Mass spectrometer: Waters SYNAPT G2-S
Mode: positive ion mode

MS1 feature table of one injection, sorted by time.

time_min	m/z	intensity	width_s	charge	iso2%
3.46	146.030	5.0e2	13	-	-
3.46	428.837	3.4e2	15	-	-
3.46	200.973	3.4e2	41	-	-
3.46	176.938	2.3e2	12	-	-
3.46	264.902	2.3e2	27	-	-
3.46	425.130	1.9e2	11	-	-
3.46	357.147	1.8e2	14	-	-
3.46	234.931	1.5e2	8	-	-
3.48	147.990	5.2e2	55	-	-
3.48	164.129	3.6e2	9	-	-
3.48	230.930	3.3e2	16	-	-
3.48	163.941	2.0e2	6	-	-
3.48	182.901	1.8e2	10	-	-
3.50	302.891	4.4e2	8	-	-
3.50	486.869	2.7e2	24	-	-
3.50	188.023	2.7e2	34	-	-
3.50	272.946	2.2e2	9	-	-
3.50	135.003	2.0e2	11	-	-
3.50	196.963	1.4e2	11	-	-
3.51	396.880	5.0e2	8	-	-
3.51	208.985	4.8e2	6	-	-
3.51	453.231	4.3e2	8	-	-
3.51	320.899	3.4e2	15	-	-
3.51	213.146	2.5e2	6	-	-
3.51	474.837	2.4e2	14	-	-
3.51	145.990	2.1e2	17	-	-
3.53	437.235	8.3e2	7	-	-
3.53	432.281	5.5e2	5	-	-
3.53	170.990	3.5e2	16	-	-
3.53	300.914	3.4e2	12	-	-
3.53	111.010	2.9e2	49	-	-
3.53	216.915	2.8e2	23	-	-
3.53	170.964	2.4e2	39	-	-
3.53	185.023	2.3e2	8	-	-
3.53	145.930	2.3e2	22	-	-
3.53	148.940	2.2e2	16	-	-
3.53	415.254	2.2e2	5	-	-
3.53	250.911	1.9e2	5	-	-
3.53	116.071	1.7e2	9	-	-
3.53	190.996	1.6e2	8	-	-
3.55	208.986	5.7e2	21	-	-
3.55	156.975	4.6e2	14	-	-
3.55	278.039	4.4e2	28	-	-
3.55	216.952	3.3e2	27	-	-
3.55	198.986	3.3e2	24	-	-
3.55	165.008	3.1e2	91	-	-
3.55	216.941	2.9e2	9	-	-
3.55	108.518	2.8e2	7	-	-
3.55	362.872	2.6e2	8	-	-
3.55	127.991	2.6e2	9	-	-
3.55	177.949	2.5e2	36	-	-
3.55	248.968	2.4e2	14	-	-
3.55	354.871	2.3e2	11	-	-
3.55	444.838	2.2e2	9	-	-
3.55	60.987	2.1e2	5	-	-
3.55	186.966	1.9e2	11	-	-
3.56	140.069	3.0e2	14	-	-
3.56	164.127	3.0e2	4	-	-
3.56	103.017	2.4e2	5	-	-
3.56	200.938	2.3e2	7	-	-
3.56	370.880	2.1e2	19	-	-
3.56	112.967	1.3e2	7	-	-
3.58	126.972	5.0e2	8	-	-
3.58	413.266	3.4e2	37	-	-
3.58	194.117	3.2e2	51	-	-
3.58	121.028	3.1e2	49	-	-
3.58	178.991	3.0e2	8	-	-
3.58	360.845	2.9e2	6	-	-
3.58	394.859	2.7e2	19	-	-
3.58	162.101	2.6e2	17	-	-
3.58	928.749	2.5e2	21	-	-
3.58	159.117	2.2e2	17	-	-
3.60	206.917	5.4e2	37	-	-
3.60	237.939	3.4e2	26	-	-
3.60	145.986	2.6e2	6	-	-
3.62	216.921	2.8e2	17	-	-
3.62	184.986	2.4e2	25	-	-
3.62	162.459	2.0e2	11	-	-
3.62	195.969	2.0e2	9	-	-
3.62	150.016	1.9e2	7	-	-
3.63	360.850	5.6e2	15	-	-
3.63	193.978	3.9e2	31	-	-
3.63	101.951	2.6e2	28	-	-
3.63	149.962	2.4e2	7	-	-
3.63	362.888	2.1e2	22	-	-
3.63	215.993	1.7e2	10	-	-
3.65	116.977	2.1e3	236	-	-
3.65	160.972	4.2e2	24	-	-
3.65	239.966	3.4e2	26	-	-
3.65	274.917	3.3e2	13	-	-
3.65	139.982	3.3e2	15	-	-
3.65	273.955	3.2e2	14	-	-
3.65	237.013	3.1e2	36	-	-
3.65	189.001	2.8e2	29	-	-
3.65	236.922	2.8e2	11	-	-
3.65	174.984	2.5e2	20	-	-
3.65	293.900	1.9e2	6	-	-
3.65	272.917	1.8e2	5	-	-
3.67	88.023	7.3e2	37	-	-
3.67	209.981	6.4e2	14	-	-
3.67	112.007	4.0e2	49	-	-
3.67	364.912	3.9e2	9	-	-
3.67	117.960	3.7e2	27	-	-
3.67	309.948	3.7e2	20	-	-
3.67	302.888	3.0e2	10	-	-
3.67	256.932	3.0e2	11	-	-
3.67	300.916	2.4e2	6	-	-
3.67	241.882	1.9e2	8	-	-
3.67	928.738	1.9e2	10	-	-
3.67	246.906	1.9e2	14	-	-
3.68	215.923	6.0e2	13	-	-
3.68	341.216	5.9e2	12	-	-
3.68	244.937	4.3e2	19	-	-
3.68	246.934	4.2e2	7	-	-
3.68	375.853	3.8e2	48	-	-
3.68	280.037	2.9e2	16	-	-
3.68	169.978	2.9e2	12	-	-
3.68	126.984	2.7e2	8	-	-
3.68	177.948	2.7e2	10	-	-
3.68	435.168	2.3e2	8	-	-
3.68	268.910	2.3e2	7	-	-
3.68	139.019	2.3e2	17	-	-
3.70	432.281	2.3e3	5	-	-
3.70	270.918	5.4e2	38	-	-
3.70	259.966	3.6e2	40	-	-
3.70	234.947	2.9e2	7	-	-
3.70	100.957	2.3e2	8	-	-
3.70	60.987	2.1e2	12	-	-
3.72	224.928	3.8e2	17	-	-
3.72	328.892	3.8e2	13	-	-
3.72	161.970	3.0e2	20	-	-
3.72	140.996	2.6e2	10	-	-
3.72	276.955	2.5e2	20	-	-
3.72	144.993	2.3e2	12	-	-
3.72	193.920	1.5e2	8	-	-
3.75	176.014	8.9e2	72	-	-
3.75	234.951	5.2e2	45	-	-
3.75	298.882	3.5e2	9	-	-
3.75	423.132	3.3e2	44	-	-
3.75	130.018	3.1e2	45	-	-
3.75	371.164	2.6e2	19	-	-
3.75	213.012	2.3e2	18	-	-
3.76	134.943	5.6e2	15	-	-
3.76	192.941	4.8e2	36	-	-
3.76	360.846	3.9e2	6	-	-
3.76	451.215	3.8e2	9	-	-
3.76	497.259	3.7e2	6	-	-
3.76	215.920	3.7e2	14	-	-
3.76	318.905	3.1e2	12	-	-
3.76	164.128	2.9e2	16	-	-
3.76	269.923	2.8e2	21	-	-
3.76	258.968	2.7e2	19	-	-
3.76	325.919	2.1e2	10	-	-
3.76	354.873	2.0e2	11	-	-
3.78	304.895	4.6e2	12	-	-
3.78	286.922	4.1e2	12	-	-
3.78	145.987	3.4e2	7	-	-
3.78	280.987	2.5e2	7	-	-
3.78	663.455	1.9e2	14	-	-
3.78	369.916	1.8e2	11	-	-
3.78	175.956	1.5e2	10	-	-
3.80	284.895	9.0e2	95	-	-
3.80	152.951	4.8e2	20	-	-
3.80	396.883	4.6e2	21	-	-
3.80	328.257	3.6e2	28	-	-
3.80	176.972	3.3e2	38	-	-
3.80	117.935	3.2e2	44	-	-
3.80	209.952	2.6e2	8	-	-
3.80	153.998	2.5e2	16	-	-
3.80	254.919	2.4e2	17	-	-
3.80	424.899	2.2e2	34	-	-
3.80	287.886	1.9e2	12	-	-
3.80	144.967	1.5e2	7	-	-
3.82	318.861	4.4e2	11	-	-
3.82	141.983	4.3e2	38	-	-
3.82	180.990	4.2e2	50	-	-
3.82	927.744	3.8e2	35	-	-
3.82	131.012	3.6e2	32	-	-
3.82	347.818	1.5e2	13	-	-
3.83	129.022	4.5e2	6	-	-
3.83	223.908	2.6e2	5	-	-
3.83	272.919	2.6e2	12	-	-
3.83	138.994	2.3e2	8	-	-
3.83	289.926	1.9e2	7	-	-
3.83	172.153	1.8e2	8	-	-
3.85	114.092	6.1e2	25	-	-
3.85	228.896	3.7e2	26	-	-
3.85	185.024	3.4e2	37	-	-
3.85	153.478	2.9e2	8	-	-
3.85	347.900	2.3e2	9	-	-
3.85	204.934	2.1e2	7	-	-
3.85	188.917	1.8e2	6	-	-
3.87	142.965	6.3e2	12	-	-
3.87	152.002	2.7e2	12	-	-
3.87	309.947	2.6e2	18	-	-
3.87	278.906	2.5e2	8	-	-
3.87	145.992	2.5e2	13	-	-
3.88	235.981	7.0e2	15	-	-
3.88	145.000	6.4e2	9	-	-
3.88	266.911	4.9e2	10	-	-
3.88	216.923	3.0e2	12	-	-
3.88	131.952	2.8e2	32	-	-
3.88	435.167	2.4e2	19	-	-
3.88	190.996	2.0e2	8	-	-
3.88	196.961	2.0e2	13	-	-
3.88	255.893	1.6e2	7	-	-
3.88	145.973	1.6e2	8	-	-
3.90	148.977	5.2e2	7	-	-
3.90	318.865	4.0e2	5	-	-
3.90	246.864	3.3e2	24	-	-
3.90	203.054	2.5e2	12	-	-
3.90	170.991	2.5e2	7	-	-
3.90	168.015	2.4e2	23	-	-
3.90	121.040	2.3e2	34	-	-
3.90	127.991	2.2e2	22	-	-
3.92	412.863	4.7e2	33	-	-
3.92	193.002	4.2e2	36	-	-
3.92	239.967	3.4e2	11	-	-
3.92	133.977	2.9e2	46	-	-
3.92	131.002	2.0e2	15	-	-
3.94	383.119	3.4e2	26	-	-
3.94	348.896	2.9e2	46	-	-
3.94	234.883	2.4e2	8	-	-
3.94	490.803	2.3e2	8	-	-
3.94	216.915	2.1e2	7	-	-
3.94	108.537	2.0e2	11	-	-
3.94	98.974	1.7e2	11	-	-
3.95	112.956	3.2e2	59	-	-
3.95	274.920	3.1e2	9	-	-
3.95	256.929	3.0e2	13	-	-
3.95	480.853	3.0e2	26	-	-
3.95	312.889	2.9e2	11	-	-
3.95	365.106	2.5e2	7	-	-
3.97	541.280	6.5e2	3	-	-
3.97	213.147	3.0e2	10	-	-
3.97	183.987	2.7e2	37	-	-
3.97	413.262	2.3e2	10	-	-
3.97	154.977	1.9e2	6	-	-
3.99	158.097	4.5e2	37	-	-
3.99	362.888	2.3e2	14	-	-
3.99	124.957	2.2e2	11	-	-
3.99	174.900	1.9e2	24	-	-
4.00	396.881	4.9e2	9	-	-
4.00	356.910	2.7e2	21	-	-
4.00	486.870	2.3e2	14	-	-
4.00	334.910	2.1e2	34	-	-
4.00	215.060	1.4e2	8	-	-
4.02	292.072	4.8e2	17	-	-
4.02	140.068	2.4e2	17	-	-
4.02	274.915	2.2e2	18	-	-
4.02	237.012	2.1e2	20	-	-
4.02	140.996	1.9e2	10	-	-
4.02	370.879	1.5e2	9	-	-
4.04	287.889	4.5e2	13	-	-
4.04	328.891	3.9e2	14	-	-
4.04	108.518	2.9e2	45	-	-
4.04	87.004	2.3e2	16	-	-
4.04	147.555	2.1e2	10	-	-
4.04	230.931	1.4e2	11	-	-
4.06	129.953	4.6e2	76	-	-
4.06	174.986	3.9e2	9	-	-
4.06	286.920	3.3e2	16	-	-
4.06	366.864	3.2e2	10	-	-
4.06	272.930	2.7e2	8	-	-
4.06	371.164	2.6e2	9	-	-
4.06	188.023	2.4e2	19	-	-
4.06	280.873	2.4e2	9	-	-
4.06	318.900	2.2e2	18	-	-
4.06	318.859	1.8e2	11	-	-
4.08	100.025	8.7e2	73	-	-
4.08	182.190	4.7e2	10	-	-
4.08	137.988	4.2e2	13	-	-
4.08	157.084	3.3e2	27	-	-
4.08	182.904	3.2e2	16	-	-
4.08	325.922	3.0e2	11	-	-
4.08	239.963	2.9e2	13	-	-
4.10	525.289	1.9e3	3	-	-
4.10	88.933	3.2e2	22	-	-
4.10	304.895	3.1e2	5	-	-
4.10	223.908	2.8e2	24	-	-
4.10	168.017	2.8e2	9	-	-
4.10	96.010	2.7e2	17	-	-
4.10	293.898	2.1e2	8	-	-
4.10	111.023	1.8e2	8	-	-
4.12	112.968	3.2e2	37	-	-
4.12	153.998	2.6e2	14	-	-
4.12	85.107	1.7e2	9	-	-
4.14	172.956	3.3e2	27	-	-
4.14	209.952	2.3e2	21	-	-
4.14	371.083	2.3e2	8	-	-
4.15	97.029	9.5e2	9	-	-
4.15	394.858	3.4e2	21	-	-
4.15	216.941	3.2e2	53	-	-
4.15	286.896	2.4e2	7	-	-
4.15	148.940	2.2e2	19	-	-
4.15	154.942	2.1e2	10	-	-
4.15	176.938	2.0e2	11	-	-
4.15	155.994	1.5e2	8	-	-
4.17	128.986	7.1e2	62	-	-
4.17	320.903	3.9e2	26	-	-
4.17	251.981	2.8e2	16	-	-
4.17	258.887	2.8e2	8	-	-
4.17	237.939	2.8e2	26	-	-
4.17	159.117	2.6e2	9	-	-
4.17	60.987	2.5e2	11	-	-
4.17	162.099	2.3e2	7	-	-
4.19	520.332	3.0e3	4	1	-
4.19	413.264	2.6e2	8	-	-
4.19	224.956	2.5e2	10	-	-
4.19	184.886	2.2e2	21	-	-
4.19	131.951	2.1e2	12	-	-
4.19	142.992	1.4e2	7	-	-
4.20	157.974	3.9e2	36	-	-
4.20	585.312	3.2e2	5	-	-
4.20	486.868	3.0e2	37	-	-
4.20	320.897	3.0e2	15	-	-
4.20	140.952	2.9e2	39	-	-
4.20	86.965	2.2e2	14	-	-
4.20	329.070	2.2e2	9	-	-
4.22	271.917	1.2e3	124	-	-
4.22	258.943	5.4e2	10	-	-
4.22	239.967	3.8e2	11	-	-
4.22	70.958	3.3e2	72	-	-
4.22	226.966	3.0e2	8	-	-
4.22	132.975	2.5e2	10	-	-
4.22	280.868	2.5e2	12	-	-
4.22	164.129	2.4e2	25	-	-
4.22	108.537	2.3e2	12	-	-
4.22	216.913	1.9e2	7	-	-
4.22	391.285	1.8e2	12	-	-
4.24	230.146	3.4e2	15	-	-
4.24	170.963	2.5e2	14	-	-
4.24	371.160	2.3e2	5	-	-
4.24	152.002	2.0e2	5	-	-
4.24	247.083	1.8e2	4	-	-
4.24	152.996	1.7e2	10	-	-
4.26	236.029	9.9e2	12	-	-
4.26	258.926	5.7e2	10	-	-
4.26	360.849	5.0e2	17	-	-
4.26	300.915	3.7e2	44	-	-
4.26	318.901	3.4e2	26	-	-
4.26	232.892	3.2e2	46	-	-
4.26	275.938	2.5e2	14	-	-
4.26	233.932	2.2e2	13	-	-
4.26	370.878	2.2e2	7	-	-
4.27	309.945	3.2e2	12	-	-
4.27	437.235	2.7e2	14	-	-
4.27	481.262	2.2e2	7	-	-
4.27	195.003	2.2e2	24	-	-
4.27	135.946	2.2e2	25	-	-
4.27	228.231	2.2e2	7	-	-
4.29	213.923	4.9e2	66	-	-
4.29	115.980	4.8e2	42	-	-
4.29	174.985	4.1e2	5	-	-
4.29	216.923	3.3e2	13	-	-
4.29	272.917	2.5e2	9	-	-
4.29	204.027	2.1e2	14	-	-
4.29	336.911	1.8e2	9	-	-
4.29	279.865	1.8e2	19	-	-
4.31	226.951	5.7e2	10	-	-
4.31	375.852	5.3e2	41	-	-
4.31	418.880	5.2e2	16	-	-
4.31	273.168	4.7e2	7	-	-
4.31	304.893	3.8e2	24	-	-
4.31	280.039	3.0e2	8	-	-
4.31	329.073	2.4e2	5	-	-
4.31	130.018	2.1e2	13	-	-
4.31	927.735	2.0e2	6	-	-
4.32	286.930	8.4e2	48	-	-
4.32	199.997	4.6e2	12	-	-
4.32	222.961	4.2e2	39	-	-
4.32	160.972	4.0e2	12	-	-
4.32	228.895	3.9e2	27	-	-
4.32	138.965	3.9e2	5	-	-
4.32	190.988	2.3e2	10	-	-
4.32	163.941	2.1e2	23	-	-
4.32	144.967	2.0e2	10	-	-
4.34	185.115	1.5e3	19	-	-
4.34	181.988	5.9e2	15	-	-
4.34	116.972	5.8e2	8	-	-
4.34	570.325	4.4e2	10	-	-
4.34	414.892	2.2e2	7	-	-
4.34	98.973	1.7e2	9	-	-
4.36	142.958	6.9e2	12	-	-
4.36	309.950	4.0e2	19	-	-
4.36	265.903	3.9e2	13	-	-
4.36	413.267	3.7e2	17	-	-
4.36	158.928	3.4e2	11	-	-
4.36	250.912	2.5e2	11	-	-
4.36	156.078	2.0e2	10	-	-
4.38	270.918	5.6e2	26	-	-
4.38	193.132	5.4e2	8	-	-
4.38	192.939	3.6e2	11	-	-
4.38	629.334	2.6e2	5	-	-
4.38	425.129	2.3e2	9	-	-
4.38	213.012	2.2e2	7	-	-
4.39	210.950	3.2e2	9	-	-
4.39	244.937	3.2e2	20	-	-
4.39	68.994	2.2e2	12	-	-
4.39	365.104	2.1e2	8	-	-
